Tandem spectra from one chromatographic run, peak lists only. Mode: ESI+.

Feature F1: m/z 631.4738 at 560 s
631.478 20
629.556 14
629.507 22
629.440 18
629.375 11
628.497 22
350.210 23
349.207 100
348.201 23
347.197 59

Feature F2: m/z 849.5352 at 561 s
846.496 22
845.505 28
770.573 22
769.569 44
753.569 15
752.567 46
751.568 100
734.572 12
733.521 22
712.573 13

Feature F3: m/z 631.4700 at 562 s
629.510 23
562.514 11
561.499 15
561.456 14
560.485 32
350.214 33
349.211 100
348.194 12
347.201 26
327.213 12

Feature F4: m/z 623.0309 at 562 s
623.033 91
621.480 17
558.018 38
541.012 20
540.005 100
477.990 44
475.989 25
455.982 29
393.969 22
331.951 17

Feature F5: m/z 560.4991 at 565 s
560.497 100
558.478 11
557.490 6
491.397 4
304.231 6
303.227 5
236.242 6
226.947 7
208.210 6
208.188 6

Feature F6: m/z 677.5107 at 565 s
677.514 100
675.502 58
675.392 15
674.471 10
616.490 8
611.468 14
607.476 9
365.195 18
200.958 13
184.076 21

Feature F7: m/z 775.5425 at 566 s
775.536 100
772.570 9
771.603 10
699.551 9
663.382 16
638.479 19
637.472 12
299.199 10
236.228 12
184.074 18

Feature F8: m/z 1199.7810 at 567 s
1199.777 100
1197.758 3
842.426 2
791.367 2
434.302 1

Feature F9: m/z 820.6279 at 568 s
820.625 100
818.611 1
737.575 1
727.575 1
658.586 2
484.232 1
456.288 2
435.280 1
184.077 3
123.120 1

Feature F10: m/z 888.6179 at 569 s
885.665 5
842.625 4
823.677 5
822.630 15
821.632 36
821.539 8
820.623 100
226.953 5

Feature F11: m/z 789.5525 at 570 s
789.549 100
787.587 12
787.502 10
786.574 10
730.526 10
729.530 21
711.565 9
297.096 24
279.083 20
184.075 33

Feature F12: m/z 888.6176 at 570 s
885.623 4
842.593 5
823.455 5
822.638 15
821.632 47
820.629 100

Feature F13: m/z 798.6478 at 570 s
796.610 30
795.610 55
794.620 31
663.497 66
600.572 29
237.241 31
236.237 100
224.239 28
208.205 35
184.076 38

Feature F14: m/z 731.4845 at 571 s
729.513 8
728.539 7
665.517 11
665.468 13
664.499 53
663.499 100
347.193 10
325.216 7
323.190 7
184.074 9

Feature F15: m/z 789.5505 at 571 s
789.549 100
787.591 7
786.585 11
730.524 8
729.529 13
677.431 8
617.410 8
297.098 27
279.086 17
184.077 13

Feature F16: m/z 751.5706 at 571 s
751.571 100
749.554 2
651.558 2
651.503 3
613.453 2
470.313 2
469.310 7
374.214 2
373.204 3
151.111 2

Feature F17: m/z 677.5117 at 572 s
677.507 100
675.520 14
675.483 9
675.426 6
674.550 6
674.501 5
612.537 7
373.209 5
200.953 14
181.086 5

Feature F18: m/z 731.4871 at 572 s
729.552 18
728.534 9
665.500 12
665.455 7
664.488 37
663.490 100
381.244 7
345.233 7
327.224 10
323.186 9

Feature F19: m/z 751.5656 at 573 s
751.570 100
749.545 2
652.521 2
651.562 2
625.444 2
613.478 3
470.317 2
469.306 6
373.205 1
184.075 2

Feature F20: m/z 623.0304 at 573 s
623.032 70
558.016 44
541.009 15
540.001 100
477.979 25
475.997 21
455.998 21
393.962 24
351.954 13
226.946 13

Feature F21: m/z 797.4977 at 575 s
797.496 100
795.605 31
795.485 20
794.624 24
794.474 20
664.497 28
663.496 75
236.237 42
208.209 24
184.064 17

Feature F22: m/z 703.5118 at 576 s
703.511 100
701.514 4
639.490 4
637.482 4
592.397 7
591.388 20
480.273 4
479.263 13
322.163 5
226.952 4

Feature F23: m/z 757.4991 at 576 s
691.517 13
690.513 58
689.512 100
689.372 6
630.539 7
625.448 4
184.078 6

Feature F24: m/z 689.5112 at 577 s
689.507 100
687.555 18
687.484 9
686.533 9
631.551 11
630.520 7
621.479 10
545.442 6
523.496 5
377.244 6

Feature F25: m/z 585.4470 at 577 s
585.448 100
583.451 7
582.464 4
541.418 5
530.398 5
529.365 10
386.360 4
303.219 5
302.219 8
301.212 8

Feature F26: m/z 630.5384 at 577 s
630.535 100
628.501 8
627.488 13
560.484 7
447.294 9
350.219 8
349.208 11
347.169 7
181.161 7
158.967 9

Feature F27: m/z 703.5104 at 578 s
703.509 100
701.543 2
593.397 2
592.394 8
592.336 3
591.381 21
480.265 2
479.260 7
461.239 2
304.145 2

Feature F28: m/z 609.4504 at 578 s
609.445 34
343.212 7
342.212 25
342.154 4
341.209 100
291.227 9
208.204 13

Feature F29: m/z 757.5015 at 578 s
691.519 17
691.454 12
690.516 48
689.511 100
689.350 5
327.230 4
184.065 5

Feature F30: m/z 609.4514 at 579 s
609.452 32
343.207 7
342.213 18
341.210 100
291.229 6
208.206 5

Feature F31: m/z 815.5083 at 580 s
815.508 100
813.490 14
811.630 3
811.572 5
739.581 4
689.508 5
341.215 4
226.944 3
184.081 3
142.940 4

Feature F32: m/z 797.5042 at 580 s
797.496 100
795.595 11
794.427 10
714.574 21
713.519 12
686.458 13
663.474 15
236.227 9
184.075 27
142.943 12

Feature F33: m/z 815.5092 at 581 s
815.511 100
813.493 9
812.632 3
811.623 6
739.605 3
739.568 2
689.521 6
341.214 3
158.965 3
142.938 3

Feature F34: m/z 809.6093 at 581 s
809.611 100
807.544 2
806.622 2
805.581 3
627.534 2
527.345 4
250.258 2
184.075 4
158.965 2
146.986 3

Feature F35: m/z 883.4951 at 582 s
818.516 4
817.512 12
816.518 39
815.511 100
815.388 10
813.505 8

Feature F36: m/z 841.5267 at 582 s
841.524 100
839.526 12
838.488 3
782.585 4
771.466 6
639.469 3
226.946 8
197.078 3
184.076 4
158.968 3

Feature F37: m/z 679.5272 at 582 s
679.530 100
677.526 25
677.483 35
677.410 6
609.452 11
371.184 8
341.210 6
310.098 5
309.134 6
243.066 6

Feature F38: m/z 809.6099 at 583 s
809.609 100
807.531 2
805.634 2
677.511 2
527.346 4
323.197 2
250.252 3
184.072 3
146.980 5
135.004 2

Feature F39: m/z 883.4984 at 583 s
883.489 4
817.504 16
816.511 39
815.512 100
815.349 5
813.494 6

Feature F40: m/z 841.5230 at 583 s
841.522 100
839.520 5
839.412 2
773.499 2
772.517 2
771.469 2
771.396 2
639.478 2
226.944 3
142.938 3

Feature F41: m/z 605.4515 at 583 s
603.495 67
602.509 5
602.477 5
341.206 22
238.103 7
237.111 44
208.209 7
200.953 9
194.127 17
193.121 100

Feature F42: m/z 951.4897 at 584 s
951.490 6
820.457 4
817.514 18
816.515 50
816.448 15
815.504 100
814.496 4
813.460 5
158.964 7

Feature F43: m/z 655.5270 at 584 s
655.525 100
653.526 16
653.468 4
653.421 2
590.482 2
589.475 4
589.431 3
587.476 2
377.266 2
129.053 5

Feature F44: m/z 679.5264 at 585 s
679.524 100
677.515 6
613.461 1
557.310 1
371.187 4
355.258 2
342.213 1
341.193 2
270.944 1
135.006 1

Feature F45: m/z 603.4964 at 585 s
603.492 100
601.521 36
601.470 21
600.533 11
237.111 28
237.071 13
223.129 8
222.224 8
194.123 8
193.122 98

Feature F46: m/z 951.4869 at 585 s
818.531 6
817.516 22
816.517 41
815.513 100
813.498 4
226.961 5

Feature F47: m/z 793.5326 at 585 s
791.594 12
790.564 17
715.580 23
714.578 70
713.563 100
713.454 12
696.563 16
695.563 44
226.956 15
184.075 12

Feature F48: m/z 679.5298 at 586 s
679.525 100
677.594 2
677.482 8
677.323 2
676.539 2
613.472 3
609.454 2
372.193 2
355.269 2
319.208 2

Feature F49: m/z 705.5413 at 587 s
705.543 100
703.511 24
703.431 5
639.507 3
639.459 3
592.392 3
591.391 4
591.362 5
551.330 6
495.219 3

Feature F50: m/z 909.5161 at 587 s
905.630 5
843.537 17
842.532 58
841.532 100
841.300 7
839.481 5
685.459 6
247.167 5

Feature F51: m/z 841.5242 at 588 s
841.525 100
839.503 3
838.652 1
705.563 1
703.526 1
686.450 1
685.429 1
184.069 2
180.101 1
178.124 3

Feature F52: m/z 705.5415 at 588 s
705.539 100
703.516 26
703.440 9
663.445 8
607.385 21
591.392 8
552.334 7
551.322 34
496.230 6
495.269 19

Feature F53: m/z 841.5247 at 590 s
841.526 100
839.689 1
839.564 1
839.511 5
839.424 1
721.572 1
615.480 2
226.952 1
178.122 1
142.938 4

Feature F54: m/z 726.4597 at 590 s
687.440 12
686.438 49
685.433 100

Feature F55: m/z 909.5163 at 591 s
844.530 5
843.534 18
842.533 66
842.396 5
841.526 100
841.393 9
841.303 5

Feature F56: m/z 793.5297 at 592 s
715.596 12
714.572 48
714.466 11
713.570 100
696.556 14
695.558 43
673.582 11
637.567 14
589.479 8
130.166 10

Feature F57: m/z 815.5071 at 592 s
815.510 100
813.597 1
813.498 3
812.504 1
740.591 1
739.588 5
721.577 1
695.542 1
153.142 4
142.944 3

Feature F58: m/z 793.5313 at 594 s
715.588 10
714.553 49
714.462 9
713.568 100
713.492 19
696.563 17
695.559 46
637.558 14
589.479 8
184.070 14

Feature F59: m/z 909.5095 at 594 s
843.528 18
842.527 46
842.308 5
841.521 100
841.358 5
840.500 5
158.968 4

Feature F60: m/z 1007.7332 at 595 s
1007.741 100
1005.682 6
1004.688 5
1004.643 7
1003.640 4
944.652 3
841.518 8
816.528 4
815.504 7
226.951 4

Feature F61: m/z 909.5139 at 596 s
909.505 6
844.528 6
843.531 21
842.524 48
841.522 100
841.387 9

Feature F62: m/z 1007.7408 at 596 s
1007.745 100
1005.689 8
1004.651 8
1003.709 9
843.497 6
841.496 9
816.501 7
815.498 13
802.453 6
216.928 7

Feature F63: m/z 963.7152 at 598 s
963.711 100
961.618 3
959.710 2
959.634 3
842.492 2
841.535 4
829.480 2
614.579 2
299.173 4
226.949 4

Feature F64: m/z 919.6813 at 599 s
919.676 100
917.649 19
857.581 3
849.669 4
848.662 4
614.545 4
351.100 7
323.120 3
257.134 4
226.954 3

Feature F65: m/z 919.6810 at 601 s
919.686 100
917.644 21
849.682 6
848.662 9
351.104 7
333.090 6
311.112 5
256.264 6
226.953 7
158.970 6

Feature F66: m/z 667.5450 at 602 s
667.546 100
665.561 7
665.501 9
665.460 9
664.485 6
603.491 17
601.415 5
326.213 5
287.194 5
259.261 5

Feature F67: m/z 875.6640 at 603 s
875.657 100
817.524 5
816.514 9
815.517 12
815.477 8
641.514 4
603.501 4
226.954 10
216.916 5
158.963 5

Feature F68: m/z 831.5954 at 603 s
831.597 100
829.531 11
829.444 5
766.479 5
720.483 5
719.469 12
629.512 8
226.949 13
217.196 4
158.966 5

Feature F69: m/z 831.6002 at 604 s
831.601 100
829.636 4
829.524 13
828.681 3
827.612 4
720.455 6
719.477 8
719.405 3
693.554 3
158.969 4

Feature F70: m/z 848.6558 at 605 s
848.658 100
846.651 5
845.522 6
844.529 7
717.528 5
615.554 7
599.512 4
599.478 4
407.256 5
226.954 10

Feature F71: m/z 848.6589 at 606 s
848.661 100
846.631 6
845.487 7
844.473 4
723.504 5
629.502 5
226.949 13
186.187 5
158.964 10
146.984 4

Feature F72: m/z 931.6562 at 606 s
931.644 100
929.732 16
929.683 21
928.699 40
928.644 21
871.626 19
797.502 16
323.117 40
294.943 15
226.952 34

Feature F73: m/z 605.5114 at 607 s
605.509 100
603.566 10
603.510 16
602.545 5
459.420 4
370.278 6
328.223 10
327.227 10
326.185 5
325.212 18

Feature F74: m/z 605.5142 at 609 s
605.514 100
603.510 4
603.473 3
603.416 1
602.518 2
585.431 1
573.482 1
327.227 4
325.172 2
200.950 2

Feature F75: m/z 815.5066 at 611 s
815.510 100
813.648 4
813.503 4
812.540 4
739.585 4
721.579 3
633.483 3
433.289 3
226.956 3
158.966 3

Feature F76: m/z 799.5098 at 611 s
799.516 100
797.652 7
797.490 18
795.659 6
795.616 5
667.531 5
236.246 6
226.951 9
184.070 7
142.942 6

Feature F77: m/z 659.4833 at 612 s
657.541 10
593.489 8
592.496 35
591.494 100
301.192 5

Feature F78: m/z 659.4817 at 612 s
657.537 9
593.500 6
592.499 34
591.490 100
591.370 7
301.191 4

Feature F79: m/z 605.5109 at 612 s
605.510 100
603.405 3
327.220 8
325.206 4
250.258 4
250.234 4
237.114 4
236.242 6
223.220 4
222.217 6

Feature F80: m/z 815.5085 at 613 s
815.511 100
813.698 4
813.612 4
813.501 4
745.578 4
433.287 7
226.954 4
184.075 6
153.135 5
146.987 5

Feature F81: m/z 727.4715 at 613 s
725.582 28
725.500 8
686.440 12
685.428 19
658.574 7
593.499 11
592.497 35
592.427 6
591.493 100
591.331 6

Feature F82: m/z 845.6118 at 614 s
845.612 100
843.658 10
843.531 7
842.641 7
842.518 13
841.528 13
785.593 13
733.486 9
297.097 26
279.087 12

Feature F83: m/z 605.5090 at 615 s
605.512 100
603.539 7
602.541 11
251.263 7
240.232 14
236.239 19
224.232 10
223.229 10
222.219 55
210.221 11

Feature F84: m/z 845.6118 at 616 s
845.609 100
843.644 14
842.646 11
842.561 8
842.529 10
785.588 16
733.475 7
297.093 26
279.079 10
207.108 6

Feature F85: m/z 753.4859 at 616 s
751.596 28
619.523 11
618.512 51
618.446 18
617.511 100
616.543 7
614.525 6
500.316 5
158.968 9
135.003 6

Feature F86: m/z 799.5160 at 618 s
799.513 100
797.606 3
797.543 3
797.482 11
705.549 5
644.526 3
643.524 3
369.247 3
184.074 9
142.945 10

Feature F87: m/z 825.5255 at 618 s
825.529 100
823.651 6
823.514 3
823.466 3
822.653 5
618.533 5
567.374 2
226.959 6
158.968 4
142.943 11

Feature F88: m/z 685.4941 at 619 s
683.566 15
682.570 14
619.510 8
618.510 46
618.437 7
618.392 6
617.509 100
617.415 9
615.561 8
359.024 8

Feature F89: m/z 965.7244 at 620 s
965.725 100
829.524 2
827.514 3
826.530 5
826.503 4
825.537 3
825.462 2
800.521 1
309.278 3
226.953 2

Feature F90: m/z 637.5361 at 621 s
637.535 100
635.512 3
353.235 8
327.218 4
283.247 2
267.121 2

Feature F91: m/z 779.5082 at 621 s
697.574 9
697.519 9
680.558 13
679.568 14
679.528 21
662.547 7
661.560 8
645.540 13
644.537 37
643.528 100

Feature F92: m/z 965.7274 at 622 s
965.729 100
829.507 2
827.567 2
827.529 2
826.507 3
825.523 2
800.513 1
799.519 2
799.467 1
309.275 3

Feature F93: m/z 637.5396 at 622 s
637.539 100
635.510 7
635.467 4
434.292 2
354.232 3
353.238 6
353.199 4
327.233 5
325.216 4
267.112 4

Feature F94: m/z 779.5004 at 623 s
698.586 9
680.555 9
679.555 20
645.520 8
644.531 41
644.444 6
643.526 100
361.272 5
339.295 11
305.240 5

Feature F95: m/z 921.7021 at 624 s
921.702 100
918.670 1
855.572 2
852.541 1
849.668 1
799.516 1
575.414 1
486.346 1
309.292 1
158.959 2

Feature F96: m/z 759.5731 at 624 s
759.573 100
757.551 3
649.457 3
648.452 9
647.439 24
536.324 3
535.318 10
517.286 2
184.068 4
135.004 4

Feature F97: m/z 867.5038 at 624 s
801.507 11
800.513 44
800.391 5
799.513 100
226.951 5
158.967 9

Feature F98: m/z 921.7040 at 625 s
921.703 100
855.548 3
852.571 1
851.533 2
799.501 1
576.417 1
575.401 1
310.269 1
226.954 2
158.958 1

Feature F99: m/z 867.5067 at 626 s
802.520 4
801.516 18
801.455 9
800.521 39
799.518 100
799.391 13
797.480 5
226.949 8
175.043 4

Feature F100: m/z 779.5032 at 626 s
777.598 10
680.569 14
679.559 10
645.529 18
644.528 70
643.526 100
643.433 11
643.391 8
339.288 9
184.075 9

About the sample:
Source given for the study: animalia
Acquired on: maXis
Preparation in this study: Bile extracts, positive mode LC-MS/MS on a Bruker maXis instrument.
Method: positive mode LC-MS/MS, maXis
Material: bile
Data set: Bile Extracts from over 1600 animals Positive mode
